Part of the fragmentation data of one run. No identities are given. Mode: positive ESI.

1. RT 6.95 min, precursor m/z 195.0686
83.0278:6 109.0109:5 110.0438:25 123.0161:13 138.0420:100 139.0457:8 195.0673:20

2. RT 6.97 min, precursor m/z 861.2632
825.8186:11 826.0686:9 840.3341:14 840.5843:11 840.9111:8 841.2445:8 841.5822:77 841.9155:92 842.2503:59 842.5865:30 842.9214:14 857.2620:12 857.5983:9 861.2632:100

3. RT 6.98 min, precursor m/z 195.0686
83.0290:11 109.0107:10 110.0428:41 123.0169:15 138.0415:100 139.0449:4 195.0677:26

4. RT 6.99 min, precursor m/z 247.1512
83.0282:4 107.0303:11 124.0605:100 148.0626:18 165.0921:11

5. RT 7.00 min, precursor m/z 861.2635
822.5726:8 826.0754:15 840.3335:9 840.5820:13 840.8306:11 841.2396:10 841.5827:92 841.9160:85 842.2501:70 842.5808:24 842.9182:18 857.2591:10 859.5812:12 861.2635:100

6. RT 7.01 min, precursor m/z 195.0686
83.0294:10 109.0107:6 110.0437:29 123.0171:18 138.0413:100 139.0455:5 195.0685:28

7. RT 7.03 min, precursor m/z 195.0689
83.0297:8 109.0121:8 110.0435:21 123.0166:19 138.0417:100 195.0688:21

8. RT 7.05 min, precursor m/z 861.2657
825.8221:11 826.0763:10 840.5803:9 840.8381:8 840.9050:9 841.5851:67 841.9178:100 842.2512:66 842.5916:29 842.9219:14 857.2686:11 857.5927:8 859.5825:11 861.2656:97

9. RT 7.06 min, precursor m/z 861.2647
825.8274:10 826.0703:12 840.5850:9 840.8360:9 841.5829:76 841.9163:100 842.2522:67 842.5893:32 842.9211:15 857.2589:9 857.5903:13 858.0559:9 859.5760:7 861.2653:100

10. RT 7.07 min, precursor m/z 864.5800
822.5685:16 822.9022:10 841.2411:11 841.5829:77 841.9173:91 842.2527:61 842.5840:33 842.9224:16 860.9311:76 861.2640:100 861.5967:80 861.9327:40 862.2678:19 862.6016:11

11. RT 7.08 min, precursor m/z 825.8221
822.2344:62 822.5690:100 822.9044:72 823.2388:37 823.5716:20 823.8083:5 823.9103:5 825.8229:16

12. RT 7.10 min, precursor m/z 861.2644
825.8215:8 826.0699:9 840.3317:7 840.8348:9 841.2449:9 841.5825:74 841.9159:98 842.2485:60 842.5876:25 842.9180:17 857.2643:8 857.5942:7 859.5771:8 861.2665:100

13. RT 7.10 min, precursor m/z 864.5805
822.2332:11 822.5719:8 841.5817:69 841.9176:88 842.2524:48 842.5853:42 842.9209:11 860.5926:7 860.9293:67 861.2650:100 861.5981:65 861.9323:43 862.2640:20 862.6011:9

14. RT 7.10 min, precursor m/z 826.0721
822.2369:43 822.5698:100 822.9041:79 823.0559:6 823.2386:42 823.3038:10 823.5714:25 823.8035:6 823.9052:6 826.0726:20

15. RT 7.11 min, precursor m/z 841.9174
798.0340:3 822.2351:10 822.5684:15 822.9054:8 823.2395:4 823.5658:3 823.8080:3 825.5679:3 825.8220:6 826.0751:4 826.3229:3 840.0823:5 840.3289:10 841.9173:100

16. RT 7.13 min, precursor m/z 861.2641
825.8235:10 826.0715:10 840.5840:7 840.8369:8 841.2361:6 841.5832:58 841.9177:90 842.2509:49 842.5905:23 842.9172:13 857.2629:8 857.5930:9 859.5822:9 861.2642:100

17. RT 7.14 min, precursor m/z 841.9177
822.2374:9 822.5706:10 822.9038:8 823.2363:3 823.3074:2 823.5732:3 825.5715:3 825.8218:5 826.0710:6 826.3252:4 826.5708:3 840.0821:5 840.3320:10 841.9162:100

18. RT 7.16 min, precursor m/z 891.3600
415.1363:6 416.1416:1 499.1972:1 841.5797:5 841.9183:7 842.2531:8 842.5857:4 842.9220:2 861.2642:1 861.5952:2 870.9365:1 871.0920:1 871.6061:1 891.3601:100

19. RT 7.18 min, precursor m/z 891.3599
415.1360:5 416.1397:2 822.9088:2 841.2441:2 841.5822:9 841.9187:15 842.2506:11 842.5844:5 842.9169:3 860.9263:2 861.2703:3 871.2644:2 871.6007:3 891.3591:100

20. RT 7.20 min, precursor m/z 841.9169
797.7860:2 822.2325:7 822.5695:10 822.9014:6 823.2407:3 823.5620:3 825.5699:3 825.8203:4 826.0742:5 826.3223:4 826.5815:2 840.0803:6 840.3322:9 841.9169:100

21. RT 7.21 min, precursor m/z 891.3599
415.1363:6 822.5660:3 841.5818:13 841.9162:24 842.2505:17 842.5888:11 842.9200:4 860.9383:3 861.2690:7 861.6023:3 861.9399:3 871.0871:3 871.6019:2 891.3604:100

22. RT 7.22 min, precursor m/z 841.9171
798.0389:2 822.2357:7 822.5707:8 822.9027:4 823.2396:2 823.5643:2 825.5742:3 825.8223:6 826.0724:5 826.3237:3 826.5728:2 840.0812:5 840.3310:10 841.9182:100

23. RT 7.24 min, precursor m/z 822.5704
467.3049:3 685.4369:8 686.4368:3 801.7855:2 808.7993:3 809.0465:5 809.2897:2 811.3147:2 819.5591:4 819.8124:3 820.0446:3 820.3107:6 820.5475:2 822.5688:100

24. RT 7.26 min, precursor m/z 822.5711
158.1297:4 186.1034:3 525.3510:2 554.3700:4 583.8932:2 685.4384:8 686.4388:3 699.4747:3 787.0358:3 808.7924:2 809.0480:4 819.7974:4 820.5475:3 822.5693:100

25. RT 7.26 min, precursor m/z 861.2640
825.8245:12 826.0749:8 826.3181:6 840.5787:11 840.8334:10 841.2450:6 841.5828:72 841.9172:88 842.2516:49 842.5851:28 842.9230:16 857.5912:9 859.5809:7 861.2654:100

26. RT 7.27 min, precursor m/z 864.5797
826.0698:6 841.5828:67 841.9168:83 842.2519:52 842.5851:25 842.9209:13 843.2600:6 860.5942:6 860.9296:62 861.2648:100 861.5977:62 861.9332:38 862.2691:18 862.5942:8

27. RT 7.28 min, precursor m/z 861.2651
825.5697:6 825.8208:8 826.0688:9 840.3286:7 840.5836:11 840.8369:6 841.5831:71 841.9195:87 842.2512:63 842.5859:31 842.9220:14 857.2662:6 859.5811:8 861.2652:100

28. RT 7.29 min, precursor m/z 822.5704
158.1329:3 685.4376:11 686.4457:5 776.2711:4 786.7865:3 787.5399:3 801.7910:3 808.5457:4 808.7884:4 809.0429:3 819.5457:3 820.2941:4 820.5453:4 822.5683:100

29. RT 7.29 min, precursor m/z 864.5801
825.5718:6 825.8289:8 841.5832:61 841.9159:81 842.2528:60 842.5865:34 842.9174:14 860.5905:9 860.9315:56 861.2639:100 861.5979:71 861.9340:37 862.2668:15 862.6016:11

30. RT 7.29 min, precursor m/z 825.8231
811.3123:6 811.5583:6 822.2361:65 822.5707:100 822.9038:76 823.0549:7 823.2391:44 823.3063:18 823.5657:30 823.8041:13 823.9064:7 824.0593:13 824.3151:6 825.8216:36

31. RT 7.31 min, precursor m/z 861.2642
825.5682:6 825.8246:7 826.0737:11 840.3340:6 840.5828:10 840.8395:7 841.5818:74 841.9163:96 842.2519:67 842.5844:27 842.9207:13 857.5961:9 859.5798:9 861.2645:100

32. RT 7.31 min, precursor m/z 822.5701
496.3261:3 685.4385:11 686.4430:5 786.5311:4 787.0391:4 787.2831:3 787.7806:3 802.2911:4 808.5397:4 808.7884:3 809.0465:3 820.2972:4 820.8011:4 822.5690:100

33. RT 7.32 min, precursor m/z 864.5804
825.8213:7 826.0763:9 841.5832:70 841.9172:76 842.2521:50 842.5854:30 842.9172:16 843.2530:8 860.9301:63 861.2640:100 861.5978:74 861.9335:36 862.2679:19 862.6024:11

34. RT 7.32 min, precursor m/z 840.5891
496.3266:23 797.7953:21 822.2383:45 822.5692:50 822.9055:36 823.3099:22 823.5659:28 825.5743:34 825.8247:49 826.0760:48 826.3245:48 837.0717:20 837.5717:23 840.5823:100

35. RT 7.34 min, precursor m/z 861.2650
825.8235:9 826.0768:8 840.3315:7 840.5833:8 840.8311:7 841.5825:66 841.9166:81 842.2515:52 842.5874:25 842.9197:14 857.2593:6 857.5890:6 859.5795:8 861.2660:100

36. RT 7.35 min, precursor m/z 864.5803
825.8169:7 826.0715:6 841.5829:70 841.9179:79 842.2513:53 842.5868:29 842.9215:15 860.5913:6 860.9299:65 861.2650:100 861.5994:66 861.9320:36 862.2689:17 862.6011:10

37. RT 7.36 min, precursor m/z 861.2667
823.5577:6 825.8212:9 826.0751:7 840.3277:6 840.5852:9 840.8377:7 841.5835:65 841.9175:86 842.2526:54 842.5872:29 842.9216:16 857.5931:9 859.5792:7 861.2660:100

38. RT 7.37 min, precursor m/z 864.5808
825.8242:7 826.0751:6 841.5845:69 841.9172:85 842.2526:58 842.5870:31 842.9202:15 860.5932:10 860.9304:66 861.2653:100 861.5992:66 861.9344:41 862.2684:18 862.6000:11

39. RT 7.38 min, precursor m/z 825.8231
811.3096:7 811.8177:5 822.2351:63 822.5696:100 822.9067:68 823.0560:14 823.2418:35 823.3080:25 823.5629:37 823.8077:23 823.9016:7 824.0584:12 824.3044:10 825.8228:57

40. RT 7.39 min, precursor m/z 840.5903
822.2350:24 822.5696:40 823.3147:26 823.5607:27 825.5674:35 825.8206:57 826.0757:65 826.3247:46 826.5778:28 837.0798:28 837.5812:30 838.0694:22 838.3177:23 840.5837:100

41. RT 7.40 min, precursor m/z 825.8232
786.7844:7 787.2829:5 811.5538:7 822.2360:54 822.5698:100 822.9050:79 823.0605:14 823.2402:49 823.3104:23 823.5645:46 823.8043:20 824.0526:22 824.3018:8 825.8214:62

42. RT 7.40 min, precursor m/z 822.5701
158.1316:5 438.2857:4 493.3238:5 641.9374:4 679.4683:4 685.4360:15 686.4419:8 787.0355:6 787.5341:6 793.5110:4 808.7858:5 811.3174:5 820.1368:5 822.5690:100

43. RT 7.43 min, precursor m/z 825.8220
811.3082:7 811.8148:9 822.2371:48 822.5677:100 822.9039:64 823.0530:19 823.2363:40 823.3085:37 823.5611:50 823.8038:26 823.9088:9 824.0604:17 824.3047:11 825.8192:87

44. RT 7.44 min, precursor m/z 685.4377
64.9423:1 80.9151:1 104.9644:1 176.0461:1 177.0454:1 186.9737:1 214.9534:1 228.9674:1 254.9678:1 519.2593:2 520.2543:1 671.7065:1 685.4372:100

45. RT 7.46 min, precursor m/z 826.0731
811.3137:12 812.5481:10 822.2373:32 822.5706:100 822.9033:89 823.0566:23 823.2396:34 823.3060:52 823.5631:60 823.8056:32 824.0564:29 824.2976:15 824.5485:12 826.0720:99

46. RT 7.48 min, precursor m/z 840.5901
797.7909:24 822.5679:21 823.3095:28 823.5575:30 825.5699:32 825.8230:66 826.0739:56 826.3250:45 826.5690:24 836.8226:22 837.0765:24 837.3309:23 838.0693:23 840.5818:100

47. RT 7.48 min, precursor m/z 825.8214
786.7809:11 787.0333:11 811.5660:9 822.2371:46 822.5699:92 822.9059:80 823.0532:22 823.2414:51 823.3071:45 823.5587:68 823.8106:40 824.0564:29 824.3124:12 825.8226:100

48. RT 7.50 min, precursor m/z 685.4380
158.9415:1 172.9584:1 184.8712:1 186.9755:1 214.9497:1 228.9656:1 254.9662:1 519.2592:2 520.2589:1 647.3658:1 651.6924:1 651.9365:1 685.4371:100

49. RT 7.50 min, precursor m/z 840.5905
822.2311:19 823.3071:21 823.5570:24 823.8076:27 825.5724:39 825.8231:65 826.0743:64 826.3226:44 826.5750:25 837.5720:27 837.8182:22 838.3184:26 838.5669:22 840.5820:100

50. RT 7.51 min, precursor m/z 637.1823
104.9659:17 175.0124:7 176.0448:6 186.9751:21 200.9332:15 214.9500:14 228.9664:7 240.9547:8 254.9682:16 266.8802:7 283.2493:10 635.3973:8 635.5146:6 637.1833:100

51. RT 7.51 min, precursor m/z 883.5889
840.3296:18 841.5842:58 841.9164:69 842.2527:43 842.5851:25 860.5911:26 860.9288:81 861.2648:100 861.5992:71 861.9320:39 879.9373:19 880.2742:26 880.6094:37 880.9462:17

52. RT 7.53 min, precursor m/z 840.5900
467.3029:16 823.3130:16 823.5588:21 825.5726:29 825.8228:46 826.0753:55 826.3264:39 826.5768:21 836.8287:17 837.0770:16 837.3363:16 837.5748:18 837.8189:18 840.5839:100

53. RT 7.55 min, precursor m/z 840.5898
822.5690:16 823.3060:23 823.5536:17 825.5750:40 825.8230:72 826.0739:58 826.3261:39 826.5779:23 836.8257:23 837.5738:19 837.8209:27 838.0608:27 838.3149:32 840.5838:100

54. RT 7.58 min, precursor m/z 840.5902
467.3007:22 823.3065:25 824.0614:17 825.5731:24 825.8231:69 826.0710:49 826.3215:35 826.5737:28 837.0805:19 837.3368:18 837.5707:25 838.0654:28 838.3193:25 840.5823:100

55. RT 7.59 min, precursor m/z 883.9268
841.5804:46 841.9154:59 842.2504:37 842.5851:19 860.2549:15 860.5931:16 860.9314:88 861.2659:100 861.5996:59 861.9361:31 862.2667:16 880.2802:21 880.6119:30 880.9490:25

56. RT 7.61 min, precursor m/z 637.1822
172.9574:11 176.0436:14 186.9751:7 214.9455:10 226.9350:7 228.9664:7 254.9662:14 268.9846:7 283.2494:9 334.8712:8 409.2591:7 525.3502:7 634.4270:10 637.1824:100

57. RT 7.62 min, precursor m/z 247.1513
107.0336:11 124.0609:100 125.0641:12 148.0651:30 149.0689:7 165.0892:7

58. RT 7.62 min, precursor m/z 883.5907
841.5820:54 841.9139:43 842.2513:35 842.5911:17 860.5976:20 860.9291:71 861.2657:100 861.5985:53 861.9357:45 879.9380:18 880.2764:45 880.6126:40 880.9461:20 881.2803:18

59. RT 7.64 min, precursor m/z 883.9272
840.5829:19 841.5856:48 841.9179:72 842.2514:43 842.5853:20 860.2589:18 860.5944:23 860.9294:100 861.2641:94 861.5975:67 861.9342:34 880.2764:36 880.6098:47 880.9455:36

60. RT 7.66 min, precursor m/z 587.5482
64.9438:1 104.9640:3 123.0925:1 172.9595:4 184.8674:1 184.9573:1 186.9795:1 228.9658:1 437.1833:1 519.2573:21 520.2632:8 521.2670:2 585.5322:1 587.5483:100

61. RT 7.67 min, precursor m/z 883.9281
841.5820:43 841.9206:50 842.2523:31 842.5885:16 860.5901:22 860.9286:85 861.2653:100 861.5984:63 861.9336:36 862.2696:15 880.2748:24 880.6146:40 880.9466:24 881.2874:14

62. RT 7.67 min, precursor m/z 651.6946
104.9630:19 172.9579:9 186.9772:12 214.9496:13 228.9653:8 254.9652:14 519.2567:41 520.2523:10 587.5452:10 637.1826:17 648.3693:69 648.4386:12 649.3723:28 651.6924:100

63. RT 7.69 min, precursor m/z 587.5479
90.9466:2 104.9644:6 128.9274:2 172.9596:3 176.0437:2 184.8700:2 186.9758:5 214.9514:2 240.9543:1 254.9669:2 519.2593:27 520.2618:10 587.5477:100

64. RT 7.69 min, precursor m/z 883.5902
841.5829:36 841.9193:48 842.2526:29 842.5820:20 860.5938:19 860.9286:68 861.2651:100 861.5968:70 861.9327:42 862.2713:20 880.2759:41 880.6100:46 880.9468:37 881.2832:27

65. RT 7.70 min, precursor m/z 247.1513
107.0334:10 124.0614:100 148.0636:22 165.0899:5 166.9879:7 189.0941:6

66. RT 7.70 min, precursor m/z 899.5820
841.5836:74 841.9167:100 842.2520:77 842.5856:45 842.9200:21 843.2542:8 859.8351:7 875.6033:9 875.9409:14 876.2767:11 876.6094:7 880.2800:7 896.3536:8 896.6104:6

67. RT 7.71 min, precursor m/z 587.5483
80.9159:1 104.9645:3 172.9597:2 176.0437:2 184.8694:4 186.9757:2 214.9517:2 254.9686:2 519.2581:29 520.2612:10 521.2684:3 585.4753:1 585.5262:2 587.5485:100

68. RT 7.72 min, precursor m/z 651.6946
172.9586:16 186.9735:15 214.9503:20 240.9519:8 268.9853:9 519.2614:36 520.2659:12 636.9421:8 637.1879:8 637.4294:11 648.3676:100 648.4400:11 649.3714:49 651.6941:73

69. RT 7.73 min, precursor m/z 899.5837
841.5825:78 841.9186:100 842.2518:64 842.5867:39 842.9163:15 843.2521:6 859.8312:6 875.6075:9 875.9457:12 876.2769:11 876.6100:6 880.6132:7 896.3578:7 896.8521:5

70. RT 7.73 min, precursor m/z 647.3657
90.9464:2 104.9630:3 158.9417:2 172.9577:3 176.0428:2 186.9737:2 214.9516:3 228.9729:2 240.9480:1 254.9671:2 268.9873:1 645.4918:1 647.3635:100

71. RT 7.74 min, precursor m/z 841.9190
467.3053:1 823.3072:2 823.5582:3 823.8096:1 825.5712:2 825.8243:6 826.0746:5 826.3235:4 826.5768:2 838.3171:1 838.5650:2 840.0799:5 840.3312:11 841.9174:100

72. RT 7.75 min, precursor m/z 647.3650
104.9635:4 172.9596:4 175.0151:2 176.0459:2 176.9948:2 186.9760:2 214.9495:3 240.9522:2 254.9652:3 438.2805:3 609.4247:2 644.3566:2 645.5567:2 647.3646:100

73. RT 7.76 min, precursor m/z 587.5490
104.9638:5 172.9592:6 184.8742:2 186.9749:4 214.9494:2 252.8629:2 254.9673:2 268.9847:2 519.2578:35 520.2595:8 521.2671:2 585.4429:2 585.5256:2 587.5479:100

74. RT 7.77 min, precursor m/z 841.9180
496.3291:2 823.3129:2 823.5573:2 823.8045:2 825.5712:3 825.8237:6 826.0735:7 826.3248:4 826.5782:2 838.5650:2 839.5492:2 840.0824:6 840.3336:10 841.9182:100

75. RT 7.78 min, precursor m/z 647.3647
90.9465:3 104.9637:3 172.9595:6 176.9900:3 186.9774:3 214.9505:5 240.9516:3 254.9643:4 268.9825:2 467.2916:2 553.3562:2 608.4274:7 609.4216:3 647.3649:100

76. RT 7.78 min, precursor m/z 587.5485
64.9433:2 104.9635:5 132.9640:2 172.9618:4 184.8695:3 186.9750:4 254.9675:2 371.1598:2 519.2609:32 520.2642:12 521.2627:3 585.4787:2 585.5302:5 587.5475:100

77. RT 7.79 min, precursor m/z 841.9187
823.3077:2 823.5598:2 823.8055:2 824.0572:2 825.5695:3 825.8232:5 826.0717:6 826.3189:4 826.5724:2 838.3145:1 838.5692:2 840.0808:7 840.3330:13 841.9183:100

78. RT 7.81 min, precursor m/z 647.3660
90.9459:6 104.9626:3 158.9401:2 172.9572:5 175.0144:2 184.8698:3 186.9753:4 214.9525:3 228.9683:2 254.9680:3 608.4195:14 609.4235:6 645.3556:2 647.3641:100

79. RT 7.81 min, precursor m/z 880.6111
840.3332:17 840.5850:18 840.8365:12 841.5864:17 841.9186:18 842.2529:11 856.5945:11 860.5931:18 860.9325:79 861.2657:100 861.5989:66 861.9354:37 862.2613:13 880.6112:69

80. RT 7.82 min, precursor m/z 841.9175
823.3062:2 823.5500:2 823.8051:2 825.5707:3 825.8217:5 826.0729:5 826.3242:4 826.5701:2 838.0651:1 838.3149:2 838.5697:2 840.0803:7 840.3318:12 841.9168:100

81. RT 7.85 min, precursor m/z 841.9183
823.3088:1 823.5585:2 823.8068:2 825.5712:4 825.8208:6 826.0727:6 826.3228:4 826.5726:3 838.0647:1 838.3137:2 838.5583:2 840.0794:6 840.3325:14 841.9171:100

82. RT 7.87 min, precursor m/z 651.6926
172.9583:15 176.0465:11 186.9756:14 214.9494:18 240.9498:11 254.9699:17 519.2562:42 520.2658:11 608.4191:100 609.4225:52 610.4282:11 648.3704:21 648.4471:13 651.6938:84

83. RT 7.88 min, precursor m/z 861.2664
825.8214:6 826.0742:5 826.3230:4 840.3328:4 840.5844:6 840.8381:5 841.0880:4 841.5837:36 841.9180:38 842.2537:30 842.5870:16 842.9205:7 859.5795:3 861.2663:100

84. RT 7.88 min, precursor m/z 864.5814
825.8276:5 826.0742:5 841.5838:31 841.9188:40 842.2538:29 842.5855:16 842.9220:8 860.5939:5 860.9310:58 861.2657:100 861.5994:71 861.9349:35 862.2682:17 862.6003:9

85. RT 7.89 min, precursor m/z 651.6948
104.9664:11 172.9603:11 214.9518:14 240.9510:11 254.9683:7 519.2600:36 520.2701:7 608.4199:100 609.4256:41 637.1852:7 637.4365:8 648.3651:11 648.4440:10 651.6940:62

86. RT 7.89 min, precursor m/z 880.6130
840.3286:16 840.5851:14 840.8355:13 841.5873:10 841.9160:14 860.5889:19 860.9301:93 861.2648:100 861.5999:76 861.9338:38 862.2669:15 862.6031:10 876.9453:10 880.6139:77

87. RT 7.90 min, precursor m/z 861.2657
825.5709:3 825.8210:6 826.0688:5 826.3230:4 840.3297:4 840.5845:8 840.8361:6 841.0847:5 841.5836:32 841.9176:44 842.2535:26 842.5874:17 842.9205:7 861.2654:100

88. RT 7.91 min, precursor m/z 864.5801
825.8215:6 826.0703:4 841.5824:29 841.9155:38 842.2520:28 842.5847:16 842.9191:5 860.5887:5 860.9285:58 861.2646:100 861.5983:70 861.9331:37 862.2672:16 862.6007:10

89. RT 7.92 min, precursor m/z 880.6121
840.3305:15 840.5878:20 840.8359:10 841.5851:14 841.9147:13 860.5901:15 860.9306:83 861.2638:100 861.5999:69 861.9335:36 862.2693:13 862.5986:11 876.9434:11 880.6111:73

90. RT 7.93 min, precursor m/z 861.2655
825.5695:3 825.8257:5 826.0737:5 826.3243:4 840.3365:4 840.5847:6 840.8336:7 841.0821:3 841.5818:34 841.9171:36 842.2523:24 842.5831:11 842.9218:7 861.2648:100

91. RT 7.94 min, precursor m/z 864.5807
825.8217:6 826.0778:5 841.5836:28 841.9182:34 842.2524:21 842.5865:14 842.9210:5 860.5917:7 860.9307:68 861.2656:100 861.5994:72 861.9335:40 862.2681:18 862.6006:8

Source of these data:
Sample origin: Paenibacillus
Acquired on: impact HD
Run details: medium: Nutrient Broth; material: bacterial culture extract; time: 48 h
Project: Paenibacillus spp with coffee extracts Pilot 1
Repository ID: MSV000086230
